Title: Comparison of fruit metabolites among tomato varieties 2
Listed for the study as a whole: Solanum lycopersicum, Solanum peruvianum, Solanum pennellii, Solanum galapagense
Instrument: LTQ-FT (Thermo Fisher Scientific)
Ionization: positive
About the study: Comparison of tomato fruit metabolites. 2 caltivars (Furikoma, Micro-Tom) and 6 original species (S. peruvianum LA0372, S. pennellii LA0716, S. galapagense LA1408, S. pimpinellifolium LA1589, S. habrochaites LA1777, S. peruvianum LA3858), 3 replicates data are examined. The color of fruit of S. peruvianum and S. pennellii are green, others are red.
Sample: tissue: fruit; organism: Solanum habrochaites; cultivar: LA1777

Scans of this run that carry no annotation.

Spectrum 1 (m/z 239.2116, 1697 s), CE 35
                     M/Z    RelativeIntensity [%]
-------------------------------------------------
                 86.0487                       11
                 87.1209                       13
                 88.9131                       45
                111.0727                       10
                122.9289                       15
                133.0012                       30
                163.2106                       15
                166.1917                       13
                175.0117                       28
                179.1076                       14
                183.1133                       20
                193.1392                       11
                197.0969                       23
                198.2206                       30
                207.1761                       27
                208.1081                       48
                221.1622                      100
                230.2397                       16

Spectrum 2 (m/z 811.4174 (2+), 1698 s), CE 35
                     M/Z    RelativeIntensity [%]
-------------------------------------------------
                666.2207                       13
                667.0374                        5
                680.2438                       54
                680.9511                       14
                722.9634                       13
                728.4121                        5
                736.7758                      100
                737.5872                       42
                788.4815                       29
                793.2949                        7
                793.9559                        6
                802.1630                        4
               1065.5298                        6
               1066.4884                        8
               1164.4852                        7
               1165.4563                       19
               1166.4115                        5
               1222.5087                        7

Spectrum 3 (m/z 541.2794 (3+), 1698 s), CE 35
                     M/Z    RelativeIntensity [%]
-------------------------------------------------
                491.3255                       13
                497.7893                        2
                509.6533                        9
                525.5508                        5
                582.6673                        2
                680.0317                        4
                736.5491                      100
                737.4722                        3

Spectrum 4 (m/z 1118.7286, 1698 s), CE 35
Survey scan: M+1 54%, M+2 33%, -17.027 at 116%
                     M/Z    RelativeIntensity [%]
-------------------------------------------------
                667.4033                        4
                668.1206                       16
                795.3617                        8
                854.1549                       34
                869.6550                       18
                885.3573                       16
                989.7096                        6
               1018.2200                        9
               1035.0586                      100
               1038.4680                       11
               1100.0439                        6
               1100.7131                       23

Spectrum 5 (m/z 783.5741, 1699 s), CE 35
                     M/Z    RelativeIntensity [%]
-------------------------------------------------
                269.2346                       53
                310.1836                       20
                439.1621                       22
                441.3933                       23
                468.0042                       20
                503.3715                       77
                520.4144                       66
                521.2885                       49
                586.4205                       25
                611.6882                       77
                630.1691                       69
                693.3940                       35
                707.7802                      100
                708.9388                       48
                733.5526                       28
                751.2096                       33
                765.3035                       31
                766.2041                       27

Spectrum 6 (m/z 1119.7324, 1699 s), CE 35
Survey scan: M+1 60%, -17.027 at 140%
                     M/Z    RelativeIntensity [%]
-------------------------------------------------
                918.8167                       18
                956.5997                       42
               1039.0645                       11
               1054.1808                       98
               1101.5776                      100

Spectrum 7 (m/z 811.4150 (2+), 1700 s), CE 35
                     M/Z    RelativeIntensity [%]
-------------------------------------------------
                666.4962                       15
                680.2538                       53
                680.9297                       15
                722.7842                       17
                723.5379                        5
                728.1875                        6
                736.7315                      100
                737.4500                       35
                788.3196                       18
                788.9965                        8
                793.5366                       11
                995.3771                        5
               1066.4592                        8
               1164.7203                        9
               1165.5938                       18
               1166.5594                        7
               1222.5237                        9
               1223.5790                        5

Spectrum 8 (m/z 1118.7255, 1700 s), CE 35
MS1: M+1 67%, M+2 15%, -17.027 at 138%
                     M/Z    RelativeIntensity [%]
-------------------------------------------------
                610.4149                      100
                681.2311                       46
                765.7352                       17
                956.7819                        7
               1047.9756                       36
               1082.6224                       42

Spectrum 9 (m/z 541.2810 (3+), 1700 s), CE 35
                     M/Z    RelativeIntensity [%]
-------------------------------------------------
                491.3127                       13
                497.7116                        2
                509.6313                       10
                525.7972                        5
                679.7912                        2
                736.5262                      100
                737.4302                        2

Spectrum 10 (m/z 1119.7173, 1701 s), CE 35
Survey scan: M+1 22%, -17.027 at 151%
                     M/Z    RelativeIntensity [%]
-------------------------------------------------
                665.1847                       85
                668.1765                      100
                819.5680                       31
                999.9595                       42
               1003.4253                       38
               1083.4392                       62
               1091.7061                       38

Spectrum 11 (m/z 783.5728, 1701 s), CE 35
                     M/Z    RelativeIntensity [%]
-------------------------------------------------
                501.5294                       50
                502.5513                       51
                503.5295                       16
                521.3283                       25
                533.4524                       31
                558.9055                       35
                559.6398                       62
                569.6671                       18
                600.6486                       17
                618.4172                       21
                637.3340                       25
                671.3008                       33
                686.2297                       16
                698.2598                       40
                699.4905                       44
                701.4358                       15
                749.0458                       16
                765.1539                      100

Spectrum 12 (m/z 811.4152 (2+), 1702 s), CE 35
                     M/Z    RelativeIntensity [%]
-------------------------------------------------
                666.1914                       15
                666.9688                        5
                680.2504                       48
                680.9971                       15
                722.7457                       16
                723.5098                        5
                728.1152                        9
                736.7890                      100
                737.4717                       35
                788.3229                       16
                788.9511                        8
                793.7150                       10
                802.2222                        4
               1066.4319                        7
               1164.4653                        9
               1165.4424                       20
               1166.4414                        7
               1222.5729                        8

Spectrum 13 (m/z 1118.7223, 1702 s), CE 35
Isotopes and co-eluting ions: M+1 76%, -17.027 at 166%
                     M/Z    RelativeIntensity [%]
-------------------------------------------------
                652.5102                        9
                734.2828                        6
                906.1931                       25
               1071.5637                      100
               1091.6985                       51
               1100.9133                       21

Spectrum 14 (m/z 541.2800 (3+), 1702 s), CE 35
                     M/Z    RelativeIntensity [%]
-------------------------------------------------
                456.2440                        3
                482.2634                        4
                491.3207                       19
                497.6322                        5
                498.2933                        3
                509.6601                       12
                525.8478                        7
                582.6328                        4
                583.3244                        2
                626.3393                        2
                679.7733                        6
                680.3864                        3
                736.2720                      100
                736.9158                       73

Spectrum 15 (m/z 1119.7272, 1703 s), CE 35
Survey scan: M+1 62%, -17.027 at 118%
                     M/Z    RelativeIntensity [%]
-------------------------------------------------
                469.9880                       23
                825.5109                       60
                902.2731                       78
                908.1309                       31
                913.2853                       35
                939.7510                       48
                945.2067                       36
               1005.5397                       15
               1043.7234                       42
               1046.8506                       34
               1087.6627                      100

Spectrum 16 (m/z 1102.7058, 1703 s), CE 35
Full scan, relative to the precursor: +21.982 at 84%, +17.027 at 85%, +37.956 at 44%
                     M/Z    RelativeIntensity [%]
-------------------------------------------------
                339.2176                        6
                391.2771                        5
                485.3019                       17
                486.2471                       19
                487.2588                        4
                607.3765                        8
                608.3941                        9
                647.2585                       21
                648.3267                       33
                665.2892                       69
                666.3464                      100
                779.2601                        5
                892.3683                        7
                893.3507                        6
                971.4216                        7
                989.5757                        6
               1044.4570                       25
               1084.6631                       44

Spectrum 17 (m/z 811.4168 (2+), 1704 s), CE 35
                     M/Z    RelativeIntensity [%]
-------------------------------------------------
                665.8010                        4
                666.4102                       15
                680.2401                       48
                680.9511                       16
                722.8317                       13
                728.0784                        6
                736.7562                      100
                737.4984                       37
                788.4623                       18
                793.0580                        6
                793.9855                       11
               1065.5549                        4
               1066.4661                        9
               1067.5176                        4
               1164.4635                        7
               1165.4794                       14
               1166.5901                        7
               1222.5125                       10

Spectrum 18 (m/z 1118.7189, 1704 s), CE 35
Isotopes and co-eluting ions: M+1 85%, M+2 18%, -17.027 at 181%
                     M/Z    RelativeIntensity [%]
-------------------------------------------------
                663.7444                       43
                682.2745                       13
               1040.1414                       91
               1074.7893                      100
               1100.2484                       23

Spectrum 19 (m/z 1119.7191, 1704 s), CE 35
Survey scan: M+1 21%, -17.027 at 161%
                     M/Z    RelativeIntensity [%]
-------------------------------------------------
                372.2333                       52
                552.7106                       80
                666.2253                       75
                836.2426                       30
                988.2997                       36
               1073.6781                       38
               1101.6072                      100

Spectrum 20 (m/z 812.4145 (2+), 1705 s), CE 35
                     M/Z    RelativeIntensity [%]
-------------------------------------------------
                666.3549                        7
                667.2461                       14
                680.2110                       12
                681.2303                       65
                722.9758                        6
                723.6738                       11
                737.0447                       60
                737.9399                      100
                789.2965                       23
                790.0124                        6
                794.5524                       16
                803.1196                        7
               1067.4470                        6
               1165.5219                       11
               1166.4756                       13
               1167.4939                       13
               1223.5330                        8
               1224.4951                        7

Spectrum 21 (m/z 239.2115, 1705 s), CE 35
                     M/Z    RelativeIntensity [%]
-------------------------------------------------
                 89.0808                       16
                100.9294                        7
                105.0432                       12
                133.1084                      100
                163.1212                       18
                165.9639                        5
                169.0439                        8
                177.1393                        8
                194.2380                        6
                194.9726                       14
                198.1127                        9
                201.8519                       23
                208.0677                       45
                209.0916                       10
                211.0445                       21
                221.0534                       30
                222.2506                        7
                224.9017                        9

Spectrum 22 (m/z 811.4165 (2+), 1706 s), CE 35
                     M/Z    RelativeIntensity [%]
-------------------------------------------------
                666.2437                       11
                666.9706                        5
                680.0031                       23
                680.6077                       38
                722.9708                       16
                728.0430                        7
                736.4542                       27
                737.0798                      100
                788.2754                       13
                788.9625                        9
                793.5754                        9
                995.3870                        4
               1065.4395                        4
               1066.4419                        6
               1164.4904                        9
               1165.5364                       16
               1166.5178                        5
               1222.5215                        8

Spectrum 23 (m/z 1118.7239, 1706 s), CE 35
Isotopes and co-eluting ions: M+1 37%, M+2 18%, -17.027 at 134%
                     M/Z    RelativeIntensity [%]
-------------------------------------------------
                379.2772                       14
                704.9647                      100
                773.7484                       34
                835.4032                       23
                877.0625                       20
                918.1354                       14
               1062.3501                       31
               1090.4540                       14

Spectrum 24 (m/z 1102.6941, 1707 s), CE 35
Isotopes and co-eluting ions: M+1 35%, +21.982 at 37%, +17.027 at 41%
                     M/Z    RelativeIntensity [%]
-------------------------------------------------
                339.3393                        7
                485.1617                       12
                486.2368                       23
                487.1841                        5
                607.4136                        6
                608.5056                        8
                647.2734                       22
                648.3958                       26
                665.2084                       54
                666.3146                      100
                834.3229                        5
                891.6918                        6
                892.4310                       14
                893.4447                       15
                971.5660                        8
                989.3823                        6
               1044.5328                       19
               1084.4666                       44

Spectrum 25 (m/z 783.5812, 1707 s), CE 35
                     M/Z    RelativeIntensity [%]
-------------------------------------------------
                291.0525                       22
                385.2471                       30
                401.3815                       20
                406.0718                       18
                407.9329                       22
                414.0953                       42
                502.4564                       37
                520.6370                       35
                548.3251                       86
                621.6033                       19
                643.5130                       60
                645.1226                       33
                648.3613                       18
                697.3174                       83
                739.4760                      100
                742.6347                       23
                761.3617                       29
                765.5209                       26

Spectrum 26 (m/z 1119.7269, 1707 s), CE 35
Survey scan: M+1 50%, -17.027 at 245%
                     M/Z    RelativeIntensity [%]
-------------------------------------------------
                870.3824                        4
                957.6866                       11
                993.1306                       11
               1074.8916                        4
               1101.2087                      100

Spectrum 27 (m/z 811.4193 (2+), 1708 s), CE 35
                     M/Z    RelativeIntensity [%]
-------------------------------------------------
                666.1098                       13
                680.2202                       62
                680.9088                       15
                722.7584                       17
                723.4703                        7
                727.9937                        5
                736.7655                      100
                737.4781                       35
                788.2509                       18
                788.9731                       11
                793.7052                       10
                802.1586                        6
               1065.5459                        5
               1066.4882                       10
               1164.5803                        9
               1165.5488                       18
               1166.4860                        6
               1222.4058                       10

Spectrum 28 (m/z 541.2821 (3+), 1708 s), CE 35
                     M/Z    RelativeIntensity [%]
-------------------------------------------------
                491.3054                       13
                497.9073                        5
                509.7364                        9
                525.6486                        6
                680.0793                        4
                736.5731                      100

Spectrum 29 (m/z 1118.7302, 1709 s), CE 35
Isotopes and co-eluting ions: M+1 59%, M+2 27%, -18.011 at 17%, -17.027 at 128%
                     M/Z    RelativeIntensity [%]
-------------------------------------------------
                505.3692                       66
                525.4723                       82
                542.9074                       72
                666.2255                       36
                800.4624                       69
                951.5192                       75
               1016.4889                      100
               1065.0078                       34
               1067.4854                       42

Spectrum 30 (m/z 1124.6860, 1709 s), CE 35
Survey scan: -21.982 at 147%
                     M/Z    RelativeIntensity [%]
-------------------------------------------------
                864.4568                        2
                994.6228                        2
                995.5710                        8
               1038.5872                        3
               1065.6581                       25
               1066.5924                      100
               1067.6091                        4
               1096.6023                        5
               1105.8937                        6
               1106.6147                       24

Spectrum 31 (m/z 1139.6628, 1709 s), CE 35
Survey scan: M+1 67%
                     M/Z    RelativeIntensity [%]
-------------------------------------------------
                914.4601                        2
               1010.5367                        4
               1053.6561                        3
               1081.5583                      100
               1082.6824                        4
               1111.5771                        3
               1121.5844                       38

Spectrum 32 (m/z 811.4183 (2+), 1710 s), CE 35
                     M/Z    RelativeIntensity [%]
-------------------------------------------------
                666.2709                       16
                680.1978                       37
                680.9617                       17
                722.7849                        9
                728.6373                        4
                736.7789                      100
                737.4904                       31
                788.5246                       22
                793.2571                        4
                794.0426                        8
                802.2380                        4
                995.4797                        5
               1065.4491                        4
               1066.5123                        9
               1164.4517                        9
               1165.5232                       16
               1166.5635                        6
               1222.5439                        7

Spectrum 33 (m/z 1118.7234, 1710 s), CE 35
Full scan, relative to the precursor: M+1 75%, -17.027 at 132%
                     M/Z    RelativeIntensity [%]
-------------------------------------------------
                339.3885                       74
                502.4493                       35
                825.6241                       61
                930.8770                       15
                937.9407                      100
                956.4365                       25
               1020.8967                       65
               1044.2192                       57
               1101.1260                       45

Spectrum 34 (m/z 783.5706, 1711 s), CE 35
                     M/Z    RelativeIntensity [%]
-------------------------------------------------
                420.3082                       22
                502.2808                      100
                503.3190                       47
                520.4978                       75
                521.3520                       72
                522.5580                       80
                538.4124                       50
                558.0909                       28
                565.0977                       29
                645.4408                       19
                646.0699                       38
                665.3245                       73
                693.2836                       26
                697.3707                       34
                728.5292                       39
                751.0291                       45
                765.1287                       51
                770.1591                       54

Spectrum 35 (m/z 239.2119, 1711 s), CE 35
                     M/Z    RelativeIntensity [%]
-------------------------------------------------
                 91.0093                        6
                117.0736                        8
                123.1329                       19
                133.1020                       40
                134.9714                       13
                169.0695                        5
                173.9732                       16
                181.1597                        9
                183.0907                        6
                193.1703                       13
                195.0712                       19
                196.9732                        8
                197.8462                       10
                202.1759                       14
                203.0873                       35
                221.1685                      100
                222.9300                       12
                227.7849                       15

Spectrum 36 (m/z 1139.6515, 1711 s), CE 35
                     M/Z    RelativeIntensity [%]
-------------------------------------------------
               1010.6019                        4
               1053.5585                        3
               1081.5752                      100
               1082.5275                        5
               1111.4937                        3
               1121.5564                       36

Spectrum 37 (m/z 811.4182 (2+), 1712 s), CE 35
                     M/Z    RelativeIntensity [%]
-------------------------------------------------
                666.5339                       11
                680.2490                       43
                680.9622                       14
                722.7435                       11
                723.3949                        3
                728.5519                        3
                736.8194                      100
                737.5329                       22
                788.4673                       20
                793.5607                       10
                802.0633                        4
                995.3753                        4
               1065.4661                        4
               1066.4885                        8
               1164.4866                        8
               1165.4788                       17
               1166.4902                        6
               1222.5006                        8

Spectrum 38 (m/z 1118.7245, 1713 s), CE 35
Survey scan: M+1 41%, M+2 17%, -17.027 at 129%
                     M/Z    RelativeIntensity [%]
-------------------------------------------------
                337.2438                       16
                484.6764                       61
                486.5035                       50
                668.7186                      100
                856.3331                       71
               1098.5392                       59

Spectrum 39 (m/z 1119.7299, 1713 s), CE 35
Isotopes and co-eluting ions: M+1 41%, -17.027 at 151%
                     M/Z    RelativeIntensity [%]
-------------------------------------------------
                501.2384                       49
                832.7773                       57
                910.7063                       76
                914.5427                       42
                953.6875                       42
                957.1279                       98
                962.0609                       25
               1022.0594                       64
               1032.2787                      100
               1063.9626                       41

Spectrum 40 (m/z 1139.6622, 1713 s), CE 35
                     M/Z    RelativeIntensity [%]
-------------------------------------------------
               1010.5059                        4
               1053.5579                        3
               1081.5320                      100
               1082.5768                        5
               1111.4895                        3
               1121.5774                       37

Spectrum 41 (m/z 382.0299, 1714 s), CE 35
                     M/Z    RelativeIntensity [%]
-------------------------------------------------
                313.9077                      100

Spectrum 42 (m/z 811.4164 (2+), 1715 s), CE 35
                     M/Z    RelativeIntensity [%]
-------------------------------------------------
                666.2366                       17
                667.1188                        4
                680.4189                       62
                722.9483                       19
                728.1223                        5
                736.7656                      100
                737.5651                       33
                788.5508                       24
                793.3294                        6
                794.0592                        5
                995.4490                        6
               1065.4729                        5
               1066.4459                        9
               1164.4764                        9
               1165.5187                       19
               1166.5139                        6
               1221.6445                        4
               1222.5623                        8

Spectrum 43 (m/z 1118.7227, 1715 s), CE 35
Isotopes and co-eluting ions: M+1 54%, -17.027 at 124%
                     M/Z    RelativeIntensity [%]
-------------------------------------------------
                558.4946                       31
                795.5239                       16
                956.4518                       47
               1100.9863                      100

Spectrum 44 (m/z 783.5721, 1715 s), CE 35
                     M/Z    RelativeIntensity [%]
-------------------------------------------------
                291.1545                       19
                413.3152                       21
                475.1806                       44
                501.9687                       63
                502.8531                       60
                503.4978                      100
                508.3607                       66
                516.1591                       61
                521.2304                       34
                556.3260                       43
                602.7032                       23
                628.6624                       30
                652.3398                       25
                710.4454                       96
                747.2076                       14
                751.2142                       24
                752.0439                       59
                765.2452                       50

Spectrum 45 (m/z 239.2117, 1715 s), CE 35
                     M/Z    RelativeIntensity [%]
-------------------------------------------------
                 84.9870                       15
                 89.1171                       30
                133.0922                       67
                157.1517                       13
                168.1373                       14
                169.1433                        7
                181.0996                       10
                182.0215                       17
                188.1487                        8
                193.1506                       69
                194.8361                       27
                195.9999                       12
                198.0070                       11
                203.0982                       42
                208.0025                       26
                216.0381                       14
                218.9598                       10
                221.0311                      100

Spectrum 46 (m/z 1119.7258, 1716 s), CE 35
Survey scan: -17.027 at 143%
                     M/Z    RelativeIntensity [%]
-------------------------------------------------
                723.2558                       85
                734.4351                       35
                919.9814                      100
                954.7859                       40
                987.6255                       46
               1031.5050                       67
               1073.4739                       73
               1101.3514                       62

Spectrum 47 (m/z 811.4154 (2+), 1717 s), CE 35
                     M/Z    RelativeIntensity [%]
-------------------------------------------------
                666.2807                       13
                680.2718                       54
                681.0322                       10
                722.8048                       11
                723.5792                        6
                728.2355                        6
                736.7658                      100
                737.4639                       29
                788.4767                       24
                793.3314                        6
                794.1210                        7
                995.4319                        4
               1065.3582                        4
               1066.4409                        7
               1164.4973                        8
               1165.5040                       19
               1166.5773                        5
               1222.4954                        7

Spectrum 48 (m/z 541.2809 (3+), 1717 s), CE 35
                     M/Z    RelativeIntensity [%]
-------------------------------------------------
                491.3626                       12
                497.7560                        3
                509.7080                        8
                525.6617                        5
                680.0051                        5
                736.5244                      100
                737.4860                        2

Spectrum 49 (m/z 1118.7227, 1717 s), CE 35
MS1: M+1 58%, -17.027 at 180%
                     M/Z    RelativeIntensity [%]
-------------------------------------------------
                665.2544                       98
                731.1276                       19
                835.3340                       81
                893.6018                       71
               1082.6227                       84
               1091.9379                      100

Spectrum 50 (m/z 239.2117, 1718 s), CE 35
                     M/Z    RelativeIntensity [%]
-------------------------------------------------
                 89.0681                       12
                109.0699                       19
                119.0780                       11
                124.8711                       22
                131.1500                       30
                133.0600                       36
                167.1844                       18
                177.1441                       15
                195.0836                       13
                197.1854                       16
                198.2044                       24
                202.9941                       52
                204.0731                       39
                208.1060                       72
                211.2284                       12
                219.1090                       15
                221.0520                      100
                225.0372                       28

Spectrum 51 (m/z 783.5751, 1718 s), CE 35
                     M/Z    RelativeIntensity [%]
-------------------------------------------------
                261.0292                       23
                332.0186                       25
                447.0797                       49
                502.4476                       56
                503.3424                       81
                521.6133                       16
                563.6899                       43
                600.7254                       29
                604.2191                       16
                622.6331                       28
                652.2623                       55
                655.5923                       25
                714.4351                      100
                716.9698                       29
                751.2426                       23
                760.2465                       78
                763.3707                       13

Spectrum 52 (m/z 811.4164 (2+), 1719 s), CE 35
                     M/Z    RelativeIntensity [%]
-------------------------------------------------
                666.2231                       14
                667.0021                        5
                680.2421                       55
                680.9943                       17
                722.9650                       16
                728.1335                        5
                736.7692                      100
                737.4565                       38
                788.4207                       17
                789.0829                        7
                793.6608                       10
                802.0350                        6
                995.4907                        6
               1066.5184                       11
               1164.4639                        8
               1165.5037                       20
               1166.5260                        8
               1222.5341                        8

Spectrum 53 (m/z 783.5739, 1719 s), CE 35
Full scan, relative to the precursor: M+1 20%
                     M/Z    RelativeIntensity [%]
-------------------------------------------------
                307.9208                       13
                374.2162                       56
                457.3696                       22
                475.2756                       13
                502.4250                       26
                510.7523                       34
                532.9921                       16
                539.7000                        9
                575.3557                        6
                590.8132                       32
                603.0964                        9
                652.9976                       92
                654.2820                       71
                664.3027                       48
                688.6980                       32
                747.2871                       25
                764.7751                      100

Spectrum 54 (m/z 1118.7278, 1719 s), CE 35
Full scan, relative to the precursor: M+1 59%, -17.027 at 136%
                     M/Z    RelativeIntensity [%]
-------------------------------------------------
                463.5601                       23
                485.2072                       15
                644.3915                       32
                682.4351                       33
                745.0608                       24
                852.9756                       23
                865.6584                       59
               1030.4723                       20
               1056.8273                       39
               1060.5735                      100
               1100.4438                       46
               1101.7971                       17

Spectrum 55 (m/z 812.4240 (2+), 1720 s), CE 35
                     M/Z    RelativeIntensity [%]
-------------------------------------------------
                666.4808                        8
                667.5463                       11
                680.4992                       40
                681.3940                       34
                723.0687                       10
                724.0652                        8
                728.9876                        7
                737.0190                       56
                737.9243                      100
                789.2911                       26
                789.9734                        7
                794.5263                       16
               1066.4965                        6
               1068.4309                        5
               1165.5181                       10
               1166.5659                       14
               1167.5961                       13
               1223.4761                        6

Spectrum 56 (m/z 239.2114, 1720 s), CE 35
                     M/Z    RelativeIntensity [%]
-------------------------------------------------
                118.9234                        3
                131.0311                       15
                153.0544                        7
                163.1918                        5
                167.1632                       11
                177.1143                       16
                193.0394                        4
                194.9910                        7
                197.0758                       11
                197.8572                        4
                203.0669                       21
                203.9275                        7
                208.1920                       27
                209.0116                       18
                211.2065                       37
                216.1294                        4
                219.2572                        6
                221.1003                      100

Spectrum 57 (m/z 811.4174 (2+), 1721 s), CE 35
                     M/Z    RelativeIntensity [%]
-------------------------------------------------
                665.7742                        3
                666.5090                       10
                679.8258                        8
                680.4889                       42
                722.7764                        9
                723.4468                        7
                728.2078                        4
                736.9228                      100
                737.8045                        5
                788.5270                       13
                793.4190                        6
                794.2276                        4
               1065.5098                        3
               1066.6218                        6
               1164.5555                        7
               1165.4773                       16
               1166.4729                        4
               1222.6581                        7

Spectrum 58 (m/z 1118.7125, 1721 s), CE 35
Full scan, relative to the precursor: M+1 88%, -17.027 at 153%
                     M/Z    RelativeIntensity [%]
-------------------------------------------------
                682.4370                       57
                779.3068                       48
                787.6952                       25
                836.4969                       38
                938.3531                      100
                983.4792                       58
               1086.6898                       92
               1097.8531                       57

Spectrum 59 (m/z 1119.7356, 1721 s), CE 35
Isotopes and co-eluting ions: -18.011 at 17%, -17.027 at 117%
                     M/Z    RelativeIntensity [%]
-------------------------------------------------
                422.2950                       75
                584.4669                       66
                602.2556                       42
                654.5880                       34
                691.1996                       55
                781.7902                       19
                795.1642                       92
                859.1407                       36
                962.5575                       89
               1075.7898                       55
               1087.1040                      100

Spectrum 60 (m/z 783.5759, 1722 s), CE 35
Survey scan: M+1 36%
                     M/Z    RelativeIntensity [%]
-------------------------------------------------
                443.2911                       30
                489.6904                       23
                502.3593                       57
                503.4028                      100
                510.0617                       21
                520.4664                       31
                539.2923                       20
                569.1022                       35
                571.5671                       45
                621.2068                       33
                666.1801                       27
                701.2299                       28
                723.0800                       49
                729.6833                       45
                747.0442                       35
                755.3326                       20
                765.6687                       67
                773.1508                       28

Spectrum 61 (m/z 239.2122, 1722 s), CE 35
                     M/Z    RelativeIntensity [%]
-------------------------------------------------
                121.1458                        7
                125.1382                       13
                133.0974                       46
                150.9630                       15
                163.1829                        8
                166.8376                       14
                168.1814                       10
                174.8222                       12
                176.9777                        9
                183.0830                       10
                193.2149                       38
                195.1583                       15
                198.0069                        8
                203.2281                       26
                207.0732                        7
                215.7972                       10
                218.9925                       11
                221.1638                      100

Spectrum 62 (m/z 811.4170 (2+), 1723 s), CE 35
                     M/Z    RelativeIntensity [%]
-------------------------------------------------
                666.2090                       10
                666.9662                        4
                680.2474                       47
                680.9441                       15
                723.0186                       13
                728.0782                        5
                736.3314                       11
                736.9976                      100
                738.0051                        4
                788.4626                       18
                793.8433                        7
                802.1581                        4
               1065.5266                        4
               1066.4551                        6
               1164.4829                        8
               1165.5237                       17
               1166.5941                        4
               1222.5393                        8

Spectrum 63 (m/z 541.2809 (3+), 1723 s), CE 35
                     M/Z    RelativeIntensity [%]
-------------------------------------------------
                491.3862                       11
                497.9553                        4
                509.7171                        8
                525.5593                        8
                680.0836                        5
                736.5407                      100
                737.3863                        3

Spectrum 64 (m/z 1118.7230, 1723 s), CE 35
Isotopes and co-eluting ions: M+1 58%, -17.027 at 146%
                     M/Z    RelativeIntensity [%]
-------------------------------------------------
                486.2592                       12
                656.3965                       20
                794.5192                       25
                865.1118                       75
                900.3639                       69
               1100.2802                      100

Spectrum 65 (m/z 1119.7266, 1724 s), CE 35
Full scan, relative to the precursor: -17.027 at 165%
                     M/Z    RelativeIntensity [%]
-------------------------------------------------
                719.3260                       36
                809.0542                       95
                879.1757                       22
                913.2618                       66
                947.5393                       60
                957.1584                      100
               1101.4507                       88

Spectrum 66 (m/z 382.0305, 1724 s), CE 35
                     M/Z    RelativeIntensity [%]
-------------------------------------------------
                313.9373                      100

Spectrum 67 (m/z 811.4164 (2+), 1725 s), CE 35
                     M/Z    RelativeIntensity [%]
-------------------------------------------------
                666.2414                       16
                666.9505                        4
                680.2354                       53
                680.9752                       14
                722.7789                       19
                723.5636                        5
                736.7401                      100
                737.4600                       34
                788.5406                       28
                793.1286                        4
                793.9883                        9
                995.3788                        4
               1065.3483                        5
               1066.4067                        8
               1164.4673                       10
               1165.4652                       19
               1166.5131                        6
               1222.5469                        7

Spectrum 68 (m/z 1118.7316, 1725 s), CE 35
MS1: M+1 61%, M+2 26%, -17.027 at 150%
                     M/Z    RelativeIntensity [%]
-------------------------------------------------
                655.3279                       73
                828.4344                       11
                908.5647                       56
                964.1079                       50
               1004.6307                       33
               1100.4186                      100

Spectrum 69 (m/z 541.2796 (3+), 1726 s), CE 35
                     M/Z    RelativeIntensity [%]
-------------------------------------------------
                491.3478                       13
                497.7377                        3
                509.6555                        9
                525.7335                        5
                680.0452                        5
                736.5194                      100

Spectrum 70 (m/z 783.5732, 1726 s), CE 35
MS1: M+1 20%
                     M/Z    RelativeIntensity [%]
-------------------------------------------------
                348.3610                       38
                468.3401                       31
                503.5084                      100
                520.6825                       76
                554.2362                       54
                558.6650                       49
                575.5079                       57
                589.0988                       52
                600.3947                       82
                607.1479                       35
                621.4037                       47
                654.5999                       51
                698.5126                       24
                700.6091                       22
                701.6149                       24
                739.4846                       44
                750.6972                       81
                774.2751                       95

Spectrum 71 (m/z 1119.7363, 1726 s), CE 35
                     M/Z    RelativeIntensity [%]
-------------------------------------------------
                841.1785                       14
                920.5336                      100
                939.3737                       11
                961.0437                       22
                986.2836                       16
               1045.3647                       24
               1081.1516                       65
               1101.4261                       21

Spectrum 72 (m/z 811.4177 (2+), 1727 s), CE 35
                     M/Z    RelativeIntensity [%]
-------------------------------------------------
                308.3398                        4
                666.1961                       12
                667.0820                        5
                680.2100                       50
                680.9176                       16
                722.7631                       12
                728.0408                        7
                736.7654                      100
                737.4658                       34
                788.5234                       21
                793.4236                        7
                794.0888                        5
               1065.3613                        5
               1066.4674                        5
               1164.4734                        8
               1165.4545                       18
               1166.4861                        6
               1222.5193                        7

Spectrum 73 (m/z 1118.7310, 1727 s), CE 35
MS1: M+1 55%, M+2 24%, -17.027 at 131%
                     M/Z    RelativeIntensity [%]
-------------------------------------------------
                326.3928                       44
                586.3187                       97
                995.3875                       43
                999.0878                       76
               1046.6770                      100
               1060.9111                       71

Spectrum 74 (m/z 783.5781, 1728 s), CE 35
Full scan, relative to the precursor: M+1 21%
                     M/Z    RelativeIntensity [%]
-------------------------------------------------
                406.0063                       15
                437.0958                       45
                499.9996                       33
                502.2673                       88
                503.5844                       64
                520.1967                       32
                521.2468                       36
                545.3536                       14
                577.2020                       52
                609.5811                       52
                642.3055                       23
                701.7415                       85
                709.3542                       51
                730.8552                       18
                734.3897                       45
                741.7050                       61
                750.5915                       41
                765.6862                      100
